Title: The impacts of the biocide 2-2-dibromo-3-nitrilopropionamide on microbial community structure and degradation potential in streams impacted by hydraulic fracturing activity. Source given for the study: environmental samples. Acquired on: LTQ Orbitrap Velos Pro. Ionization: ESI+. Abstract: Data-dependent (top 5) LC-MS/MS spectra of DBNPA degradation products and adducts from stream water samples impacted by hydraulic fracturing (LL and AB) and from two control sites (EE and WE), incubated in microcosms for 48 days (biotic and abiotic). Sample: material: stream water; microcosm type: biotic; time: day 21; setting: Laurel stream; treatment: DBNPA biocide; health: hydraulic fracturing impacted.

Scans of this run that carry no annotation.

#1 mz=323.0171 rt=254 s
ProductMz      RA %
  175.003       1.5
  195.044       0.7
  223.039       5.6
  239.034       1.0
  251.034      46.9
  267.029       1.6
  279.029       0.6
  295.024      62.4
  304.024      49.7
  305.028      10.4
  323.019     100.0

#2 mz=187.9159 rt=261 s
ProductMz      RA %
   97.964       2.1
  102.949       3.6
  105.935       3.3
  108.009       2.0
  108.068      73.0
  109.072       9.3
  114.972       2.2
  118.968       2.9
  119.943       5.3
  119.951      18.3
  119.968       3.3
  119.975       2.3
  120.024      13.4
  120.965       3.3
  124.956       2.4
  141.935       6.5
  143.950       2.9
  143.975       3.4
  145.102       3.8
  145.930       5.7
  146.961       2.4
  159.945       2.8
  169.866       6.1
  169.906     100.0
  173.084       2.7
  178.924       2.4
  187.917      39.4

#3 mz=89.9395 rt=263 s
ProductMz      RA %
   59.928      15.2
   77.999      70.8
   78.999     100.0
   82.996      42.3
   87.004      18.8
   88.004      90.0

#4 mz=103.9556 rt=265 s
ProductMz      RA %
   78.011       2.3
   80.950       2.3
   82.960       2.1
   84.931       2.2
   85.945     100.0
   90.917       1.9

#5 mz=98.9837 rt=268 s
ProductMz      RA %
   56.069       5.3
   57.005       5.7
   71.049      18.9
   73.883       5.6
   74.948       6.0
   79.902       6.8
   80.993     100.0
   81.070      17.1

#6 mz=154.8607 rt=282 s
ProductMz      RA %
   53.981       1.4
   67.998       1.6
   73.912       1.5
   74.078       1.8
   83.049       1.7
   83.930      10.2
   84.938       4.6
   92.966     100.0
   93.944       1.7
   94.946       5.8
   95.049       1.5
   97.945       4.4
  102.948       1.7
  108.961      48.0
  109.101       2.9
  110.953       1.8
  110.977      12.0
  111.044       7.7
  112.117       1.6
  113.940       9.6
  113.950       1.7
  117.932       1.5
  119.951      13.4
  120.023       7.3
  121.018       1.4
  122.934       1.5
  125.964       3.1
  126.063       1.9
  126.972      15.5
  127.075      10.5
  136.891       6.8
  137.060       5.8
  137.096       4.6
  137.133       1.4

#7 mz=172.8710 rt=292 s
ProductMz      RA %
   58.932       1.0
   60.993       1.1
   68.050       1.1
   83.049       2.2
   87.049       1.2
  101.059       2.0
  111.044      22.2
  114.098       1.1
  119.951       6.0
  120.024       3.7
  126.971       2.1
  131.929       1.5
  131.950      11.2
  136.850       2.1
  141.987       1.1
  142.132       1.1
  145.101       2.5
  149.961       3.8
  153.853       8.1
  154.861     100.0
  155.070      88.0
  156.864       1.2
  164.952       1.1

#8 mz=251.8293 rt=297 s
ProductMz      RA %
  151.054       1.5
  169.930       4.3
  175.003       3.0
  179.049       4.6
  199.871       1.4
  208.878       8.2
  217.883      25.0
  222.881       3.6
  222.936       1.3
  223.039       5.0
  226.889      23.5
  228.887       5.9
  229.892       5.6
  232.870      19.4
  233.036       1.0
  233.780      15.8
  233.820     100.0
  235.894       2.6
  237.893      26.3
  238.897       6.6
  240.947       1.6
  242.891       1.2
  246.898       5.1
  251.830      46.3

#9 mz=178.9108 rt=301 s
ProductMz      RA %
  169.906       6.0
  178.912     100.0

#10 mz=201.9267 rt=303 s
ProductMz      RA %
   94.065       0.5
  108.044      23.8
  109.048       0.7
  184.076       1.8
  191.925       2.6
  192.922      22.0
  201.927     100.0

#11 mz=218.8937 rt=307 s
ProductMz      RA %
  200.883       0.9
  209.889      12.2
  214.887       1.8
  218.895     100.0

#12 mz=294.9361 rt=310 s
ProductMz      RA %
   70.071       2.6
   80.971       2.5
   98.983       2.8
  105.144       2.2
  133.994       2.7
  134.176       2.1
  170.977       2.0
  195.034       2.2
  195.044       8.6
  211.039       4.1
  223.039     100.0
  224.042       7.4
  239.034      16.3
  253.879       6.5
  260.878       2.6
  267.029      30.4
  268.033       3.4
  271.309       2.5
  276.326       4.0
  276.871      15.7
  276.897       2.4
  285.333      41.4
  285.834       2.6

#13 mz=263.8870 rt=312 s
ProductMz      RA %
   85.046       5.3
   87.987       6.3
  116.084       6.2
  157.020       5.3
  191.073       6.7
  245.878     100.0
  258.865       6.6
  263.888      49.9

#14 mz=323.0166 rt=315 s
ProductMz      RA %
  175.003       1.2
  223.039       5.9
  239.034       1.1
  251.034      50.2
  267.029       1.4
  295.024      64.7
  304.024      43.0
  304.830       1.1
  305.028       9.0
  323.019     100.0

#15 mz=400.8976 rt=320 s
ProductMz      RA %
  302.924     100.0
  320.934      30.6
  382.890      11.4

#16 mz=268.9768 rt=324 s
ProductMz      RA %
   72.919       7.3
   80.971      12.6
   82.916       6.3
   96.041       6.3
   98.983       7.1
  103.026       7.5
  123.982       7.2
  125.001       6.9
  175.003      29.8
  187.934      13.5
  188.942      60.6
  189.932      15.3
  190.940      47.9
  210.237       8.5
  211.122       6.5
  251.967      65.8
  252.964     100.0
  256.088       7.2
  257.880      23.0
  268.980       9.6

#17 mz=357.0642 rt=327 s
ProductMz      RA %
  258.874       7.3
  266.999      30.2
  267.999      19.8
  268.996     100.0
  269.977       1.8
  270.975       9.3
  276.885       1.7
  285.010      17.0
  286.009      12.4
  287.006      67.1
  315.745       1.3
  322.035       1.1
  338.805      32.0
  340.037       1.2
  341.035       8.9

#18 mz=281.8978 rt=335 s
ProductMz      RA %
   86.064       2.2
  124.161       2.0
  142.072       2.2
  143.051       2.1
  155.921       2.4
  164.871       2.2
  173.856       2.3
  185.814       2.1
  187.954       2.3
  201.962       7.2
  214.927      15.0
  235.928      33.1
  248.988       3.9
  253.939      23.1
  263.917      21.4
  264.905       8.1
  264.916       4.2
  265.020     100.0
  266.019      22.6
  266.999       5.5
  272.883       2.6

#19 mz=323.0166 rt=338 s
ProductMz      RA %
  175.003       0.8
  223.039       5.4
  239.034       0.9
  251.034      45.2
  267.029       1.5
  295.024      58.6
  305.028       5.1
  323.019     100.0

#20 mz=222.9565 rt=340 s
ProductMz      RA %
   98.984     100.0
  139.054       7.8
  167.049       1.5
  178.086       4.1
  178.965       1.3
  179.090       1.2
  195.044      20.5
  196.975       1.4
  203.951       1.4
  204.947      29.2
  205.159       1.1
  207.032      20.4
  208.927       1.2
  209.012       4.7
  222.957       3.6

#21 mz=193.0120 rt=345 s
ProductMz      RA %
   50.901       3.0
   63.088       3.3
   87.908       4.0
  119.049       9.8
  120.009       3.2
  122.077       3.8
  123.011       3.9
  133.101       4.8
  144.944       3.9
  149.129       3.4
  151.907      10.6
  162.961       4.6
  163.052       6.5
  164.049       5.0
  165.018     100.0
  165.054       3.6
  169.917       9.5
  174.922       7.6
  174.938       4.9
  175.002       8.4
  175.040       4.8
  175.148      20.9
  178.163       4.0
  178.911      86.6
  179.140       4.4
  183.909      17.1
  185.027       4.6
  187.917      42.2
  188.029       4.2
  190.782       4.0
  190.925       4.2

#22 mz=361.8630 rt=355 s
ProductMz      RA %
  264.913       4.5
  282.924       4.0
  343.884       8.3
  344.880     100.0

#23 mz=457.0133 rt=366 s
ProductMz      RA %
  128.951       1.0
  137.941       1.0
  263.050       1.1
  323.015       1.4
  324.022      25.0
  335.795       1.1
  342.032     100.0
  350.065       3.4
  359.849       1.9
  360.043      33.4
  363.238       1.0
  374.997       1.1
  376.264       1.0
  415.293       1.0
  439.794       3.9
  440.009       2.2
  440.123       4.9
  440.827       1.3

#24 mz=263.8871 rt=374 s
ProductMz      RA %
   66.028       3.2
   70.888       2.9
  120.854       2.8
  121.058       3.0
  169.819       2.9
  182.906       2.6
  186.076       4.6
  194.973       3.4
  199.183       3.0
  204.086       4.8
  220.764       3.4
  222.863      11.2
  222.883       5.4
  230.828       2.8
  234.894       3.2
  240.874      17.1
  242.728       3.0
  245.841       6.9
  245.878     100.0
  246.040       2.8
  246.048       2.6
  246.066       7.5
  246.095       5.5
  246.820       4.1
  246.903       9.4
  263.889      31.4

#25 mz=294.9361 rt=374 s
ProductMz      RA %
  175.002       1.0
  195.044      12.0
  211.039       3.6
  223.039     100.0
  239.034      16.4
  251.033       2.0
  253.879       2.0
  262.892       1.4
  267.029      31.5
  275.868       2.9
  276.872       5.6

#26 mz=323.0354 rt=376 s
ProductMz      RA %
  175.002       1.9
  223.039       8.4
  239.034       1.3
  251.034      74.9
  267.029       2.3
  295.024     100.0
  304.024      53.6
  305.028      12.2

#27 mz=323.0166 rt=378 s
ProductMz      RA %
  175.003       1.6
  223.039       6.3
  239.034       1.1
  251.034      59.3
  267.029       2.0
  295.024      77.4
  304.024      44.2
  305.027       9.1
  323.019     100.0

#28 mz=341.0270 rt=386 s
ProductMz      RA %
   81.908       1.3
   88.087       1.3
   91.875       1.4
   92.946       1.0
  119.951       4.4
  142.001       1.0
  160.051       1.1
  243.884      45.8
  243.915      14.9
  243.944       3.0
  244.818       2.8
  244.958       1.1
  246.876       5.6
  252.101       1.1
  252.881       2.7
  254.736       1.1
  261.894      14.9
  279.906       1.5
  283.963       1.1
  292.237       1.1
  312.704       1.2
  323.004       2.4
  323.020      11.3
  323.851       2.0
  324.022     100.0
  324.082       2.1
  324.826       3.2
  324.880       3.8
  324.986      30.2
  325.986      18.7

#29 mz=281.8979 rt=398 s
ProductMz      RA %
   68.023       1.1
   72.025       1.3
   74.948       1.1
   80.971       2.0
  119.951       4.7
  120.023       2.1
  145.001       1.1
  154.929       1.2
  187.953       5.2
  195.906       1.1
  198.772       1.3
  199.923       2.5
  201.962       1.3
  202.073       1.4
  211.261       1.3
  214.927       4.4
  230.068       1.2
  235.902       1.7
  235.928      16.8
  240.822       2.9
  248.988       2.4
  253.086       1.3
  253.911       1.6
  253.938       8.3
  254.044       2.0
  256.315       1.3
  263.916       6.0
  264.097       2.4
  264.906       3.2
  265.020     100.0
  266.019      20.7
  266.999       2.6

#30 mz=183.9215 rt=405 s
ProductMz      RA %
  105.033     100.0
  106.037      16.8
  117.958       1.1
  119.951       3.2
  122.926       1.8
  138.091       1.1
  138.964       1.9
  139.966       3.5
  139.971       1.3
  139.978       4.1
  142.949       1.8
  155.049       1.4
  156.081       2.3
  160.959       3.7
  165.906       1.4
  165.932      60.0
  166.936       9.5
  167.938       2.9
